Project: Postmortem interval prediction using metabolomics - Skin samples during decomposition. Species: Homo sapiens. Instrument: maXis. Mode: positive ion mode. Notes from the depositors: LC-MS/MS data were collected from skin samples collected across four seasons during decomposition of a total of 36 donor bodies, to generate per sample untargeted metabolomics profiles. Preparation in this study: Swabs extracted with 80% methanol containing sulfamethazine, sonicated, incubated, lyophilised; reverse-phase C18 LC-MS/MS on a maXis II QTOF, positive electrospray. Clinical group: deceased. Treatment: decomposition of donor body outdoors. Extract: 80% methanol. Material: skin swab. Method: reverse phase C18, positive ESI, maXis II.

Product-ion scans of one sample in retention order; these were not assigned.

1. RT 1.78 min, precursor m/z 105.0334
+++ (over 50%):
105.032
++ (10 to 50%):
105.064

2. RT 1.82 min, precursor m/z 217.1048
+++ (over 50%):
183.102 198.137
++ (10 to 50%):
105.012 105.037 107.048 113.095 127.080 144.056 144.085 152.098 158.094 160.068 168.055 170.135 174.982 181.086 181.118 184.081 197.014 199.093 200.082 200.155 201.103 215.017

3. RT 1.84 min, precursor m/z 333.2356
+++ (over 50%):
149.059 333.237
++ (10 to 50%):
150.061 315.120
+ (up to 10%):
184.134 199.098 238.173 255.177 256.194 262.161 316.209 331.224

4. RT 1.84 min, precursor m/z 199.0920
+++ (over 50%):
199.093
++ (10 to 50%):
99.047 121.058 181.121 182.157 183.101
+ (up to 10%):
89.041 105.026 120.051 139.004 139.076 153.968 176.086 181.218 182.070

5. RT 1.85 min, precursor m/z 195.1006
+++ (over 50%):
99.076 100.037 101.025 135.038 159.042 177.019 184.114
++ (10 to 50%):
135.114 154.044

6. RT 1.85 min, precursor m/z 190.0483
+++ (over 50%):
190.047
++ (10 to 50%):
102.089 105.028 108.089 162.053 173.079 173.108
+ (up to 10%):
83.048 154.125 163.052 163.103

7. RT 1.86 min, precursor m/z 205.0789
+++ (over 50%):
169.085 187.100
++ (10 to 50%):
97.097 99.080 102.018 104.061 105.032 120.062 133.012 151.052 151.069 156.981 158.061 159.034 160.103 164.058 164.078 169.027 178.989 186.050 187.035 187.059 188.029 202.047

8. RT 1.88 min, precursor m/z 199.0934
+++ (over 50%):
199.094
++ (10 to 50%):
183.105
+ (up to 10%):
86.092 93.072 123.040 135.075 155.064 181.012 181.088 182.080 185.896

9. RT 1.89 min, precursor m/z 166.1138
+++ (over 50%):
79.054 84.067 84.964 91.054 92.057 97.065 116.130 131.065 142.079 143.090 145.084 162.005 166.112
++ (10 to 50%):
81.069 87.043 94.060 105.032 109.088 121.021 123.041 124.122 128.062 141.118 145.015 149.024 149.086 155.046 161.100

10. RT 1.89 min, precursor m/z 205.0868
+++ (over 50%):
164.071 187.098
++ (10 to 50%):
99.042 105.035 105.070 118.067 123.065 123.083 152.071 164.038 169.082 170.093 171.090 186.050 187.060 188.058 188.104 189.041 200.033
+ (up to 10%):
192.107

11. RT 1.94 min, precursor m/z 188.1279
+++ (over 50%):
188.125
++ (10 to 50%):
115.107 129.094 142.125 151.077
+ (up to 10%):
87.104 98.029 99.083 105.035 116.122 128.107 141.095 142.853 143.991 144.126 155.030 162.045 169.101 170.060 170.126 170.149 171.166 173.110

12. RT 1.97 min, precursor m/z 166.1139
+++ (over 50%):
166.117
++ (10 to 50%):
95.077 98.098 102.971 105.069 107.089 109.105 121.101 123.082 123.113 125.985 132.058 133.100 137.080 138.050 145.087 148.084 149.066

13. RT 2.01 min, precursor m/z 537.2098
+++ (over 50%):
337.104
++ (10 to 50%):
225.113 338.109
+ (up to 10%):
223.091 303.077

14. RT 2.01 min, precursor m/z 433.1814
+++ (over 50%):
233.081
++ (10 to 50%):
190.140 223.088 234.059 234.082 433.185
+ (up to 10%):
86.098 149.064 186.142 187.150 187.180 188.179 198.057 205.120 217.038 221.062 223.049 225.114 232.914 233.015 235.092 261.102 263.200 275.083 283.125 298.097 314.197 431.078

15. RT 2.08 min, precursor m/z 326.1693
+++ (over 50%):
326.169
++ (10 to 50%):
280.162
+ (up to 10%):
110.075 129.159 163.051 167.009 183.061 193.093 195.107 217.038 236.179 247.139 253.109 262.141 262.161 265.142 281.158 282.160 306.082 324.244

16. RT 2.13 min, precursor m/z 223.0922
+++ (over 50%):
223.095
++ (10 to 50%):
121.068 137.063 174.057 177.061 181.090 198.155 203.020 205.013
+ (up to 10%):
136.112 151.106 165.065 172.132 183.065 188.125 190.014 205.064 221.165

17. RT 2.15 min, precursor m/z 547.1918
+++ (over 50%):
337.102
++ (10 to 50%):
204.160 233.082 234.073 338.100
+ (up to 10%):
195.076 204.131 245.067 285.177 339.114 365.141

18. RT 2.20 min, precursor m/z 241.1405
+++ (over 50%):
241.143
++ (10 to 50%):
99.047 106.041 107.050 109.073 121.066 121.098 136.931 143.102 144.170 149.091 153.089 164.080 167.100 168.114 177.086 181.120 196.028 199.996 205.106 206.141 210.044 217.089 221.136 222.145 223.096 225.134
+ (up to 10%):
117.094

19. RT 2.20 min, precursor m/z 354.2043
+++ (over 50%):
337.182 352.214 354.201
++ (10 to 50%):
91.043 142.030 165.099 169.025 174.155 179.072 182.068 182.111 183.059 185.086 199.068 208.100 222.022 250.046 267.029 267.151 268.051 273.050 275.183 310.195 319.164 322.062 336.187 345.229 346.118

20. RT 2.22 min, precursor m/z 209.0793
+++ (over 50%):
209.078
++ (10 to 50%):
149.054
+ (up to 10%):
105.031 112.987 117.058 118.090 134.055 135.115 162.137 165.097 166.050 171.120 178.061 179.006 179.029 181.087 192.188 193.080 194.060

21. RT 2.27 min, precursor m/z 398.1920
+++ (over 50%):
398.194
++ (10 to 50%):
334.174 352.183
+ (up to 10%):
105.021 110.070 112.083 167.072 171.105 195.074 228.128 234.177 239.066 265.134 290.136 299.119 316.161 317.156 318.177 319.135 335.166 337.174 352.116 353.173 353.206 354.174 354.203 362.174 396.267

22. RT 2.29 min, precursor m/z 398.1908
+++ (over 50%):
398.187
++ (10 to 50%):
211.133 309.179 352.154 352.180
+ (up to 10%):
132.107 135.078 141.067 175.070 182.063 183.104 206.136 212.019 221.140 241.062 241.133 245.110 249.057 255.035 255.168 292.132 314.030 315.171 316.163 319.147 334.136 337.077 375.235

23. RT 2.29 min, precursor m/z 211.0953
+++ (over 50%):
149.055 211.093
++ (10 to 50%):
99.045 105.037 109.066 127.037 133.103 149.020 151.104 169.123 193.115
+ (up to 10%):
95.044 111.118 123.043 135.087 150.071 151.071 153.070 153.094 164.075 168.186 169.103 170.112 175.116 193.081 194.134 198.051 203.011

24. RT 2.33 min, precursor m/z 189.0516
+++ (over 50%):
189.049
++ (10 to 50%):
84.040 153.102 170.155
+ (up to 10%):
109.102 112.079 127.056 130.995 144.122 145.056 153.061 171.085 171.147 172.210

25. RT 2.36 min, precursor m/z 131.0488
+++ (over 50%):
103.053 131.047

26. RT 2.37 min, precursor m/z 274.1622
+++ (over 50%):
84.080 99.080 216.158 255.119 255.204 256.189 272.148
++ (10 to 50%):
116.105 129.097 151.040 157.130 169.090 169.124 176.038 187.091 192.127 196.132 213.167 214.146 215.006 223.115 241.071 241.109 255.147 255.172 256.140 259.092 259.165

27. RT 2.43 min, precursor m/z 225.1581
+++ (over 50%):
225.157
++ (10 to 50%):
207.144
+ (up to 10%):
86.091 91.057 106.065 109.101 115.037 121.107 123.080 125.099 138.090 142.103 151.121 155.043 161.134 166.055 169.081 177.041 179.077 179.148 180.099 181.133 189.132 195.097 207.063 207.093 208.141 209.121

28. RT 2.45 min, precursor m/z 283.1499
+++ (over 50%):
283.150
++ (10 to 50%):
265.145
+ (up to 10%):
86.094 93.072 95.085 97.105 115.072 172.042 189.164 193.994 223.142 231.105 246.139 247.136 247.225 247.241 259.189 261.108 262.099 264.128 265.232 265.258 266.141 267.125 267.147 279.058 281.024 281.130

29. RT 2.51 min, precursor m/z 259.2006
+++ (over 50%):
259.201
++ (10 to 50%):
94.063 223.137 242.152 242.173
+ (up to 10%):
97.064 98.097 99.081 101.061 109.094 114.097 121.057 124.068 144.097 144.131 151.114 153.083 161.128 170.121 179.100 180.142 205.064 206.150 223.091 223.178 240.181 241.104 241.139

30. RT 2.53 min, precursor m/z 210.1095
+++ (over 50%):
149.060 210.108
++ (10 to 50%):
105.035
+ (up to 10%):
86.077 89.063 91.057 99.068 102.061 110.104 119.084 121.101 124.876 129.037 129.055 139.111 147.107 148.028 148.989 149.014 149.093 150.063 153.082 173.103 178.057 179.035 183.056 191.107 193.106

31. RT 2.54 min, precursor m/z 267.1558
+++ (over 50%):
267.155
+ (up to 10%):
89.115 98.062 123.045 127.032 127.057 137.050 173.097 178.124 198.176 199.120 209.055 209.135 213.129 227.167 232.146 233.114 241.100 245.084 248.057 248.147 249.112 249.135 250.092 250.145 251.130 252.115 252.243

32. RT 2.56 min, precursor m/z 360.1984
+++ (over 50%):
174.074 360.202
++ (10 to 50%):
163.077 314.198
+ (up to 10%):
98.095 128.069 146.083 147.088 164.076 171.094 173.059 175.078 175.098 209.105 302.179 314.158 340.200 342.229 343.117 343.185 358.125 358.211

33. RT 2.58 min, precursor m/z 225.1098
+++ (over 50%):
225.111
++ (10 to 50%):
189.122 206.152 207.139
+ (up to 10%):
86.064 89.111 93.069 95.048 98.036 121.094 125.100 133.100 134.993 135.074 139.088 143.084 161.097 161.137 166.119 167.105 171.082 179.151 190.094 193.046 207.077 208.141 208.175 223.035

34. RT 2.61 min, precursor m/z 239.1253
+++ (over 50%):
163.076 239.123
++ (10 to 50%):
93.066 105.020 123.020 125.094 145.088 164.079 211.079 223.130
+ (up to 10%):
105.063 109.104 133.095 135.039 141.095 143.111 163.031 175.130 177.061 178.099 179.086 179.158 181.052 184.094 210.176 220.110 221.086 237.157

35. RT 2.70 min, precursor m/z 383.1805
+++ (over 50%):
383.181
++ (10 to 50%):
196.091 347.156 365.175
+ (up to 10%):
149.061 181.046 183.098 187.078 188.001 194.161 197.083 209.116 210.104 211.114 223.084 277.157 288.126 290.173 305.153 338.208 347.099 351.157 363.149 366.162 367.231 381.151 381.184 381.219

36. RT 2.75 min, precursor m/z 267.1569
+++ (over 50%):
267.154
++ (10 to 50%):
249.109
+ (up to 10%):
105.074 107.046 107.084 108.053 161.133 167.107 170.999 173.066 186.068 187.076 187.105 204.033 205.157 220.104 223.169 231.014 231.108 232.096 233.110 234.157 237.150 249.156 250.125 251.122 254.182 265.112

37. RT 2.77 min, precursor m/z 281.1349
+++ (over 50%):
281.134
+ (up to 10%):
99.040 123.024 123.040 125.087 130.104 131.074 132.086 135.117 139.026 141.049 152.095 165.045 165.087 166.095 167.117 205.130 221.121 227.123 235.122 236.189 245.135 245.225 247.138 263.177 265.137 265.249 279.152

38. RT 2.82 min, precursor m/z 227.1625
+++ (over 50%):
209.150
++ (10 to 50%):
99.042 107.088 109.104 113.052 153.088 181.162 191.133 193.110 208.118 210.153
+ (up to 10%):
93.073 99.079 123.087 139.113 145.104 149.018 149.090 149.135 151.070 156.109 164.083 175.104 181.113 183.090 210.119 211.092 212.135

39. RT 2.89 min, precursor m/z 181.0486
+++ (over 50%):
181.047
++ (10 to 50%):
107.065 117.056 120.092 137.062 147.119 163.114 163.131 165.088
+ (up to 10%):
124.058 135.082 137.098 139.110 153.012 154.046 163.079

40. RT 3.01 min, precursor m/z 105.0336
+++ (over 50%):
105.032
+ (up to 10%):
88.009

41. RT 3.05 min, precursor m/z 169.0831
+++ (over 50%):
169.080
++ (10 to 50%):
97.026 100.062 106.039 122.104 123.083 125.056 125.083 133.107 151.079

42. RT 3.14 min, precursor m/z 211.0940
+++ (over 50%):
211.092
++ (10 to 50%):
105.034 149.057
+ (up to 10%):
98.981 99.039 102.055 110.104 111.030 128.101 133.092 137.083 142.128 148.105 150.063 153.088 165.144 165.166 169.149 174.113 178.088 182.094 182.119 183.124 193.066 193.102 193.160 195.105 209.065

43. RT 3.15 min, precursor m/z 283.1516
+++ (over 50%):
283.149
++ (10 to 50%):
108.054 133.067 183.103 187.113 265.138 281.162
+ (up to 10%):
95.085 103.077 107.044 114.061 134.066 149.056 155.066 170.092 181.133 182.078 185.104 188.117 190.110 201.146 207.051 229.102 247.239 249.154 261.040 263.150 266.140

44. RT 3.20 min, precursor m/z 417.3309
+++ (over 50%):
311.217 417.330
++ (10 to 50%):
286.190 293.208 399.316 415.282
+ (up to 10%):
107.044 114.090 131.117 167.075 173.061 191.104 193.118 196.160 209.109 211.132 213.201 214.181 227.122 263.070 268.186 269.155 275.199 294.218 312.227 365.212 397.264 400.327

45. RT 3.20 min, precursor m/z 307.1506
+++ (over 50%):
153.097 288.195 291.128 292.202 305.193
++ (10 to 50%):
95.086 97.097 109.064 121.053 165.088 173.051 174.047 188.091 189.106 195.101 199.179 233.156 240.200 243.094 245.185 248.166 263.062 271.073 271.137 280.218 287.143 288.162 305.123

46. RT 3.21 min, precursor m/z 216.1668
+++ (over 50%):
198.148
++ (10 to 50%):
100.076 115.112 128.106 145.133 170.153 173.114 187.132 199.153 210.184
+ (up to 10%):
84.080 86.098 109.100 123.117 155.107 174.118 198.100

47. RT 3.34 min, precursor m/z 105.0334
+++ (over 50%):
105.032
+ (up to 10%):
95.052

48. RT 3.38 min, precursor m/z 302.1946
+++ (over 50%):
188.091
++ (10 to 50%):
84.083 86.086 112.114 113.074 116.053 132.004 132.026 132.097 149.057 188.135 189.098 197.142 205.124 237.179 241.141 251.150 256.186 267.173 267.193 269.168 283.114 283.151 284.153 285.205 300.181 300.220
+ (up to 10%):
224.119

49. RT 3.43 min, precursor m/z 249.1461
+++ (over 50%):
249.144
+ (up to 10%):
86.097 95.062 105.034 107.064 121.063 129.051 130.054 133.057 137.099 151.060 165.022 165.084 166.086 166.117 167.103 168.119 173.091 184.133 188.107 195.108 199.148 206.122 209.057 215.139 220.137 232.191 247.021

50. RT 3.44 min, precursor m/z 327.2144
+++ (over 50%):
95.086 125.099 293.211 308.190 308.220 309.165 309.208 311.212 325.165 325.197 325.238
++ (10 to 50%):
97.064 125.078 126.096 133.101 139.114 143.064 161.079 173.129 233.146 266.199 291.194 307.156 307.230 308.114 310.197 310.239 325.124

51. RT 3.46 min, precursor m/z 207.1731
+++ (over 50%):
86.096 97.101 103.119 107.088 112.110 151.128 155.145 169.115 187.133 189.120 198.178 199.173 201.147
++ (10 to 50%):
93.069 97.069 98.854 109.103 112.084 133.041 137.132 138.017 147.121 149.129 171.105 173.095 173.128 188.133 202.154
